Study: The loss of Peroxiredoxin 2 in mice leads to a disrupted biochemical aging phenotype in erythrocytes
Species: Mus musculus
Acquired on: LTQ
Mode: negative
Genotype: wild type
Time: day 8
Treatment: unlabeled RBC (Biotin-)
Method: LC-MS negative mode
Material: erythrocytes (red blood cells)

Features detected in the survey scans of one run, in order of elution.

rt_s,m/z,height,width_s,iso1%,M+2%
129,238.2,1.5e3,2,-,-
129,264.2,1.4e3,11,-,-
129,343.3,1.3e3,2,37,-
129,478.2,1.3e3,3,-,-
129,462.2,1.1e3,3,-,-
129,336.3,1.1e3,4,-,-
129,463.2,1.0e3,2,-,-
129,477.2,1.0e3,3,-,-
129,460.4,9.8e2,2,-,-
129,365.3,9.5e2,8,-,-
130,415.3,5.5e3,3,-,-
130,939.5,3.6e3,2,16,-
130,647.9,2.2e3,4,-,-
130,268.0,1.3e3,4,-,-
130,266.1,9.8e2,7,-,-
130,295.2,9.6e2,3,-,-
130,938.6,9.5e2,4,-,-
130,339.2,7.1e3,2,17,-
130,438.2,1.8e3,3,-,-
130,427.1,1.2e3,1,-,-
130,204.2,1.2e3,4,-,-
131,203.1,4.6e3,2,-,-
131,230.1,1.9e3,13,-,-
131,258.3,1.0e3,4,-,-
132,140.2,1.3e3,17,-,-
132,237.0,9.5e2,5,-,-
132,250.1,9.9e2,5,-,-
133,215.1,2.7e3,4,-,-
133,381.1,1.3e3,4,-,-
133,266.6,1.0e3,4,-,-
134,417.3,2.8e3,2,46,-
134,419.4,9.6e2,3,-,-
134,192.1,7.7e3,2,-,-
135,265.0,1.5e3,2,-,-
135,784.2,4.6e3,2,-,-
135,338.7,1.0e3,4,-,-
136,191.2,3.3e3,2,-,-
136,244.5,2.1e3,3,-,-
136,433.8,9.3e2,6,-,-
137,529.3,1.2e3,2,-,-
137,344.5,9.5e2,2,-,-
137,234.2,1.1e3,7,-,-
138,245.1,2.0e3,3,-,-
138,328.8,1.7e3,10,-,-
138,417.3,2.5e3,2,-,-
138,242.3,1.0e3,8,-,-
139,558.1,1.3e3,2,-,-
139,266.6,1.0e3,5,-,-
139,316.7,2.6e3,10,-,-
139,261.1,1.5e3,9,-,-
139,441.2,1.0e3,3,-,-
140,391.1,1.9e3,2,38,-
140,306.1,9.7e2,5,-,-
140,286.6,9.4e2,9,-,-
141,156.3,2.0e3,7,-,-
142,383.2,7.3e3,1,23,7
142,289.0,1.1e3,2,-,-
142,333.5,1.7e3,10,-,-
142,252.6,1.1e3,5,-,-
143,484.7,1.2e3,5,-,-
143,329.6,1.0e3,4,-,-
143,329.2,1.3e3,3,-,-
144,295.2,1.3e3,5,-,-
144,216.4,1.2e3,6,-,-
144,249.1,1.1e3,3,-,-
144,364.0,1.1e3,4,-,-
145,681.1,1.0e3,6,-,-
145,274.9,9.8e2,6,-,-
145,222.2,1.5e3,6,-,-
145,302.2,9.7e2,5,-,-
146,221.1,1.0e3,5,-,-
146,476.1,1.2e3,7,38,-
147,206.1,3.7e3,2,-,-
147,210.1,1.8e3,3,-,-
147,314.3,1.0e3,4,-,-
147,238.1,3.8e3,2,-,-
147,244.8,2.4e3,7,-,-
147,309.2,1.3e3,2,-,-
147,265.1,1.2e3,7,-,-
147,679.7,1.2e3,4,-,-
147,280.3,1.1e3,5,-,-
148,560.8,2.0e3,3,42,-
148,278.2,1.6e3,12,-,-
148,558.8,6.5e3,2,30,-
148,279.2,3.1e3,4,-,-
148,417.3,2.5e3,2,-,-
148,418.3,1.3e3,4,-,-
148,416.3,1.1e3,3,-,-
149,316.5,1.4e3,12,-,-
149,226.1,1.2e3,8,-,-
149,358.2,3.6e3,2,16,-
149,315.3,9.7e2,15,-,-
150,126.2,8.4e3,2,-,-
150,272.2,2.1e3,3,-,-
150,228.2,1.9e3,9,-,-
150,350.4,1.1e3,13,-,-
150,235.1,9.2e2,2,-,-
151,156.4,2.5e3,9,-,-
152,427.3,6.1e3,2,24,8
152,120.3,2.7e3,2,-,-
